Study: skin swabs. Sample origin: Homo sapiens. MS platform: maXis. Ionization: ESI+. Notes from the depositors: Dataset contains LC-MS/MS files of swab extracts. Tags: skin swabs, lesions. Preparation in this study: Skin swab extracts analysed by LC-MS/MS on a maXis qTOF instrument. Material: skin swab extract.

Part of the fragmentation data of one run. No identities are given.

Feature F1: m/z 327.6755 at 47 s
strong (>30%): 225.112
medium (5-30%): 188.125 226.107 327.679 244.082 246.128
weak (<5%): 123.043 174.089 279.966 216.104 245.087 227.102 161.066 206.144 285.101 262.087 214.073 187.022

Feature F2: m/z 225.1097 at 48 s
strong (>30%): 225.106
medium (5-30%): 188.123 114.044 150.069 200.950 142.020 206.142 141.958 174.079 159.970 200.052 177.039 206.025

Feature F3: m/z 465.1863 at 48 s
strong (>30%): 465.183 260.048 334.117 247.049 315.113 196.043 187.003
medium (5-30%): 389.112 213.034 335.125 272.048 279.078 259.054 390.115 392.127 250.068 278.062 430.204

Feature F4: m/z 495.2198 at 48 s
strong (>30%): 449.215 244.083 262.093 290.089
medium (5-30%): 495.217 450.219 228.114 214.075 335.115 170.006 356.137 374.137 344.142 455.189 250.096 188.021 257.032 285.113

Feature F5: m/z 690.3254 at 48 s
strong (>30%): 485.191 449.216 244.085 374.147 262.097
medium (5-30%): 487.192 214.078 285.111 272.082 375.160 323.085 298.067 319.149 460.177 431.221 280.107 245.076 431.194

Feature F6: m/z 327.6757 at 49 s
strong (>30%): 225.108
medium (5-30%): 244.084 183.082 228.224
weak (<5%): 262.093 285.275 188.140 214.074 123.088 290.084 188.122 228.122 267.103 285.092 188.025 262.056 226.073 214.047

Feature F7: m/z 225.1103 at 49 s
strong (>30%): 225.109
medium (5-30%): 214.077 209.100 124.082 163.098 89.055 141.955 143.959 108.992 171.008 188.124 169.020 161.034

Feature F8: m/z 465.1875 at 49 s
strong (>30%): 465.184 335.118 260.056 212.031
medium (5-30%): 230.046 334.121 316.111 388.044 206.134 279.075 208.091 205.075 201.039 262.145 209.001 253.059 242.056 260.027

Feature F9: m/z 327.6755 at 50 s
strong (>30%): 225.111
medium (5-30%): 188.123 327.680 262.090 255.096 202.098 244.087
weak (<5%): 214.085 187.089 174.085 159.073 170.114 285.112 280.103 216.099 228.122 232.081 272.081

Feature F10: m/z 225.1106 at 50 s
strong (>30%): 225.109
medium (5-30%): 209.098 183.043 170.116 143.054 188.125 143.961 159.964 215.076
weak (<5%): 201.004 183.167 142.014

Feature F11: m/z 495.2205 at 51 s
strong (>30%): 449.214 290.085 244.084 374.144 450.216
medium (5-30%): 214.078 285.107 286.118 288.084 262.097 289.077 332.112 375.148 344.134 280.099 80.944 196.062 228.119

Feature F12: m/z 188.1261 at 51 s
strong (>30%): 188.125
medium (5-30%): 170.122 96.072 169.078 163.968
weak (<5%): 132.101

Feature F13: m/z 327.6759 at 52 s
strong (>30%): 225.111
medium (5-30%): 188.128 244.082 214.073 216.107 189.129 206.134 142.016 245.093 263.091 246.135 327.678
weak (<5%): 262.093 280.103 316.142 178.035 267.070 273.298

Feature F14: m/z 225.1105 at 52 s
strong (>30%): 225.113 188.126
medium (5-30%): 170.018 160.025 142.018 141.019 120.078 210.107 209.096 182.957 154.003

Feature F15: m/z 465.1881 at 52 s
strong (>30%): 465.188 335.120 260.054 206.138 212.025 278.071 390.132
medium (5-30%): 390.108 315.103 172.027 433.234 389.112 240.035 316.120 195.033 277.058 363.113 332.105

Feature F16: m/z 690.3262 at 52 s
strong (>30%): 485.188 449.212
medium (5-30%): 244.084 374.149 487.184 486.197 450.214 245.088 375.142 375.163 319.147 272.068 245.105 262.091
weak (<5%): 298.067 449.160 281.067 390.997

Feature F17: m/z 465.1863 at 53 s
strong (>30%): 260.055 465.186 334.120
medium (5-30%): 240.023 278.063 206.133 131.982 301.088 189.038 286.085 212.042 331.120 187.997 317.105 261.115 416.153 202.905 206.157

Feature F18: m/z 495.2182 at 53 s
strong (>30%): 449.215 244.084 290.091 450.218
medium (5-30%): 374.145 262.090 308.099 229.129 288.073 280.100 319.155 232.085 228.124 291.087 477.986 313.114 331.130 291.157

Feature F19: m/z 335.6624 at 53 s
strong (>30%): 260.058 206.139
medium (5-30%): 230.039 188.131 127.091 172.006 205.053 181.997 210.043 242.049 167.971 333.132 258.058 230.122 206.112

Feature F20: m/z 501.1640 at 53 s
strong (>30%): 465.193 296.026 260.056 188.127 228.119 242.047
medium (5-30%): 467.201 229.111 258.058 182.024 297.040 212.034 466.192 172.994 335.125 372.058 278.064 189.131

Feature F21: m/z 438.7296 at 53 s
strong (>30%): 206.136
medium (5-30%): 260.057 188.125 231.125 228.121 335.131 242.041 208.139 207.138 230.121 170.116 278.065 183.022 172.001
weak (<5%): 205.063 264.053 232.052 182.019

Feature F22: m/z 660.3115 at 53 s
strong (>30%): 455.181
medium (5-30%): 250.052 457.228 457.180 453.192 325.130 456.178 222.059 380.116 322.107 268.067 247.044 305.107 273.029 262.057 195.059 267.122 249.060

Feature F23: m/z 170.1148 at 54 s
strong (>30%): 170.114
medium (5-30%): 113.961 96.084 114.013 151.037 154.041 160.050 95.048 140.996

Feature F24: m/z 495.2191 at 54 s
strong (>30%): 449.217 374.148 244.081 290.088
medium (5-30%): 450.213 288.070 262.099 347.140 375.138 263.094 392.158 344.128 228.118 144.033 291.090 214.069 196.052 272.077

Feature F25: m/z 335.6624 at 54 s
strong (>30%): 206.138
medium (5-30%): 206.187 309.066 206.113 233.097 290.094 212.039 214.016 76.074 242.044 260.056 210.018 188.133 202.051 278.064 89.068 243.055 213.035

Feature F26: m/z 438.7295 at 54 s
strong (>30%): 206.136
medium (5-30%): 260.056 242.046 230.122 278.064 335.127 188.126 232.054 170.117 372.110 207.141 259.057
weak (<5%): 261.050 102.051 302.151 262.061 262.087 277.068

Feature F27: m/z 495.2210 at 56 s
strong (>30%): 244.080 290.086 449.211 262.087
medium (5-30%): 291.092 495.224 170.113 229.124 450.220 245.067 374.149 273.076 308.092 246.086 375.140 214.074 262.038 288.073

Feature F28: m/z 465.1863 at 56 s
strong (>30%): 465.191 260.053 334.110 446.159
medium (5-30%): 335.125 261.067 278.073 253.064 205.008 242.042 327.674 331.110 258.132 213.042 279.064 209.037 212.043 229.039

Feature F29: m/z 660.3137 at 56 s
strong (>30%): 455.190 456.185
medium (5-30%): 453.188 437.181 454.183 325.120 250.053 455.242 376.154 322.102 439.171 266.121 210.056 419.161 452.087 459.184 267.063 455.942

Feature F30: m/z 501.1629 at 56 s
strong (>30%): 465.190 296.033 466.190 260.053 228.119 212.033 298.026
medium (5-30%): 188.125 153.993 297.132 186.987 230.042 228.056 483.269 297.093 299.046 315.052 374.102

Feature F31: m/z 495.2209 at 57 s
strong (>30%): 449.210 290.092 244.085 495.225
medium (5-30%): 450.220 374.147 262.095 308.098 229.115 331.114 271.153 289.081 245.082 79.027 288.074 451.210 224.058 228.120

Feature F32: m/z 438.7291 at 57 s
strong (>30%): 206.137 260.056
medium (5-30%): 335.125 242.043 390.122 207.141 188.126 212.036 229.129 243.049 228.120 206.177 230.119 171.998 301.083 253.057
weak (<5%): 231.046 429.184

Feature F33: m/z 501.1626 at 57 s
strong (>30%): 465.185 296.035 260.057 212.033 228.120
medium (5-30%): 466.196 501.159 188.128 298.032 465.323 468.188 335.125 467.183 242.043 276.081 337.049 297.057 214.038

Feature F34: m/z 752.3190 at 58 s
strong (>30%): 342.053 547.187
medium (5-30%): 548.183 244.081 228.119 549.185 199.978 413.152 360.059 285.963 549.219 545.153 210.952 503.129 323.940 225.975 501.077 252.023

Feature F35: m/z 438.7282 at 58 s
strong (>30%): 206.137
medium (5-30%): 260.055 335.123 207.136 228.117 242.042 333.129 231.126 229.119
weak (<5%): 232.055 188.129 230.094 230.121 317.122 212.033 391.124 182.027 243.049

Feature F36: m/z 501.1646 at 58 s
strong (>30%): 296.032 465.188 260.056 466.188 188.127
medium (5-30%): 228.122 298.029 501.169 467.202 278.029 337.067 296.112 194.024 229.123 212.038 298.100 294.037 280.021

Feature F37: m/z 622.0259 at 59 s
strong (>30%): 622.026 540.010
medium (5-30%): 413.978 415.990 210.103 414.052 393.993 301.050 229.957 435.224 514.102 416.106 227.936 354.061 332.997 435.979
weak (<5%): 311.939

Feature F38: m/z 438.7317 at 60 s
strong (>30%): 206.136
medium (5-30%): 260.054 335.125 207.140 228.116 205.059 233.095 212.036
weak (<5%): 278.070 188.129 230.121 170.108 242.046 301.105 258.076 337.123 390.126 230.047

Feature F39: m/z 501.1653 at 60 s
strong (>30%): 465.187 296.033 260.054 466.192 188.126 212.033
medium (5-30%): 242.046 228.116 297.088 463.193 390.118 283.091 339.054 296.110 453.204 305.137 297.027 229.007

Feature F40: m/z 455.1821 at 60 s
strong (>30%): 435.224 455.180
medium (5-30%): 230.099 436.227 250.063 339.653 304.094 163.035 389.134 328.120 417.248 417.219 253.064 207.148 249.131 268.055 453.187 206.138

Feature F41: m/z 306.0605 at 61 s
strong (>30%): 306.062 278.068 301.082 277.063 184.001 101.075 258.073 288.039 212.035 203.997 260.062
medium (5-30%): 289.068 304.072 259.059 188.028 303.922 211.021 300.067

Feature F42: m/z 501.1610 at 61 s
strong (>30%): 465.189 228.120 296.029 188.124 242.049 335.126 466.186
medium (5-30%): 298.034 390.120 172.012 297.031 260.050 294.090 278.082 293.115 202.050 205.065 336.137

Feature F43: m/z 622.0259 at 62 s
strong (>30%): 622.030
medium (5-30%): 477.992 373.974 311.942 414.962 416.046 393.977 221.935 244.085 345.012 312.951 267.942 460.176 346.161 227.907
weak (<5%): 465.244 455.994 573.163

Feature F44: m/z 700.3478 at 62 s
strong (>30%): 449.217 495.218 244.081 262.087
medium (5-30%): 496.222 290.086 493.214 374.143 312.066 348.117 284.053 228.142 252.091 286.066 331.137 495.166 491.147 498.241

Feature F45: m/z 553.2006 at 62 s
strong (>30%): 228.118 348.070
medium (5-30%): 229.169 465.177 507.191 142.934 347.025 206.129 229.126 293.172 349.066 278.074 228.213 435.215 473.162
weak (<5%): 350.067

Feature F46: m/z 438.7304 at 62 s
strong (>30%): 206.138
medium (5-30%): 188.125 207.143 234.098 232.117 212.057 356.854 229.121 260.073 370.195 188.843 260.052 261.054 155.975 262.060 228.119 76.074 242.045

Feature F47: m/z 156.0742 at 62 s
strong (>30%): 156.074
medium (5-30%): 131.970 106.996 141.050 114.026

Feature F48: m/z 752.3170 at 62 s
strong (>30%): 342.051 547.184 302.036
medium (5-30%): 360.058 244.083 228.122 340.021 383.082 304.035 489.155 264.997 545.073 548.188 337.985 346.041 551.227 229.123 464.193

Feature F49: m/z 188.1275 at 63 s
strong (>30%): 188.125
medium (5-30%): 102.057 163.941

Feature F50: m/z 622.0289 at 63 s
strong (>30%): 622.026
medium (5-30%): 416.964 228.114 393.958 489.157 165.031 373.997 167.933 228.911 456.990 417.193 540.001 413.968 289.946 455.976 418.157 475.958
weak (<5%): 415.971

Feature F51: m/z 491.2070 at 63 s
strong (>30%): 228.119 286.078 191.048
medium (5-30%): 250.071 319.173 214.076 288.071 268.066 229.128 449.212 248.075 454.211 404.943 286.167
weak (<5%): 233.046

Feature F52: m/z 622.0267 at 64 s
strong (>30%): 622.030
medium (5-30%): 228.116 475.996 540.026 331.955 218.964 269.937 229.918 246.132 392.971 539.990 253.912 415.977 373.970 250.906 543.007
weak (<5%): 266.971 489.979

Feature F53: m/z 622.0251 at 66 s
strong (>30%): 622.025
medium (5-30%): 539.986 227.925 311.947 518.964 290.003 455.986 228.907 415.966 358.906 395.250 475.989 361.074 265.893 181.959 268.985 267.940 558.017

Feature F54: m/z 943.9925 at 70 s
strong (>30%): 943.997
medium (5-30%): 228.124 614.779 701.766 458.724 622.034 802.660 717.186 854.796 381.706 473.153 887.571
weak (<5%): 442.659

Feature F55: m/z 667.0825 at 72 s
strong (>30%): 622.029
medium (5-30%): 623.035 331.963 540.003 350.835 241.188 622.089 541.003 167.935 354.954 477.972 558.019 624.039 373.970 336.953 228.132
weak (<5%): 413.968 287.942

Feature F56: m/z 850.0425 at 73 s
strong (>30%): 807.991
medium (5-30%): 850.043 228.119 431.964 498.475 593.979 675.988 227.917 344.835 348.973 615.947 626.949 587.947 656.545 810.010 474.057
weak (<5%): 806.549 812.454

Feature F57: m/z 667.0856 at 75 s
strong (>30%): 622.034
medium (5-30%): 623.031 541.012 455.988 251.928 269.934 406.841 602.100 539.999 456.751 552.042 368.938 558.015 214.993 477.974 245.946 392.718 435.970

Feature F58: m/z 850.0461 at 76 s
strong (>30%): 808.006 850.044
medium (5-30%): 359.920 451.952 471.943 228.110 675.966 225.071 809.018 247.005 469.951 663.940 456.898 808.116 560.588 523.955 344.933 782.936

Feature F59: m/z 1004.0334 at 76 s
strong (>30%): 943.997
medium (5-30%): 91.121 228.123 327.064 545.833 663.588 830.881 946.000 612.614 467.932 825.690 945.003 795.841 828.839 885.851 944.854 944.091
weak (<5%): 868.447

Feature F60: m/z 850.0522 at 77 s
strong (>30%): 807.999 850.051
medium (5-30%): 675.967 220.107 451.971 527.733 229.182 654.384 228.117 276.912 635.977 299.936 655.959 656.977 697.009 500.992 621.871 696.009

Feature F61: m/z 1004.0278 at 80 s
strong (>30%): 943.998 944.997
medium (5-30%): 157.085 228.119 383.065 699.838 651.330 650.870 768.547 207.066 562.636
weak (<5%): 951.766

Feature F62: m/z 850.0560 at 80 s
strong (>30%): 808.012
medium (5-30%): 808.998 850.047 675.957 543.940 369.931 703.326 563.967 600.706
weak (<5%): 101.029 325.138 679.267

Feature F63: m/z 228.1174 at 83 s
strong (>30%): 228.117
medium (5-30%): 186.957 163.945 198.957 209.150 183.110 116.067 211.091 226.211

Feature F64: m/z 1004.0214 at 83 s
strong (>30%): 943.998 228.123
medium (5-30%): 616.975 796.763 944.979 755.927 658.231 945.569 985.010 818.700 945.607 944.132

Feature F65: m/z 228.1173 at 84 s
strong (>30%): 228.119
medium (5-30%): 167.085 183.104 186.971 191.179 211.117
weak (<5%): 159.969

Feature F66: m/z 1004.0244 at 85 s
strong (>30%): 943.987
medium (5-30%): 945.011 729.446 317.124 614.938 235.053 633.975 945.072 856.963
weak (<5%): 170.002 228.895 752.652 715.237

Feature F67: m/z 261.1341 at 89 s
strong (>30%): 245.171 164.914 155.065 238.978 132.102 198.113 196.918 232.906 173.921 188.119

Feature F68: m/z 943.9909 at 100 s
strong (>30%): 943.986 228.117
medium (5-30%): 686.657 457.230 813.759 740.817 675.972 430.990 907.974 737.750 305.008 231.907 821.035

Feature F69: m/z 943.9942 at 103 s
strong (>30%): 943.988
medium (5-30%): 657.957 331.186 639.066 640.846

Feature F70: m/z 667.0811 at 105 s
strong (>30%): 622.029
medium (5-30%): 623.030 540.014 621.958 212.914 505.885 227.923 228.115 475.972 292.113 290.923 226.913 588.803 623.111 115.043 582.000 288.984 476.010

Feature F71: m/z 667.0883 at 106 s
strong (>30%): 622.028
medium (5-30%): 477.983 623.031 539.993 569.830 476.987 228.118 269.934 311.979 558.011 355.837 274.932 600.062 624.040 301.004 624.015 332.930 456.993

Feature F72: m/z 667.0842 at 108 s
strong (>30%): 622.030 623.031
medium (5-30%): 477.985 312.938 478.029 540.014 287.937 329.959 630.097 375.939 496.926 393.964 518.771 327.793 623.556 626.170
weak (<5%): 539.049

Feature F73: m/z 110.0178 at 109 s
strong (>30%): 98.509
medium (5-30%): 99.525 90.524 87.000 89.503
weak (<5%): 90.665

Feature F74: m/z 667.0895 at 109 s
strong (>30%): 622.030
medium (5-30%): 623.055 539.993 480.107 477.982 354.940 401.911 443.982 396.972 624.042 291.931 475.988 546.196 347.965 393.973 621.951 463.987 540.037
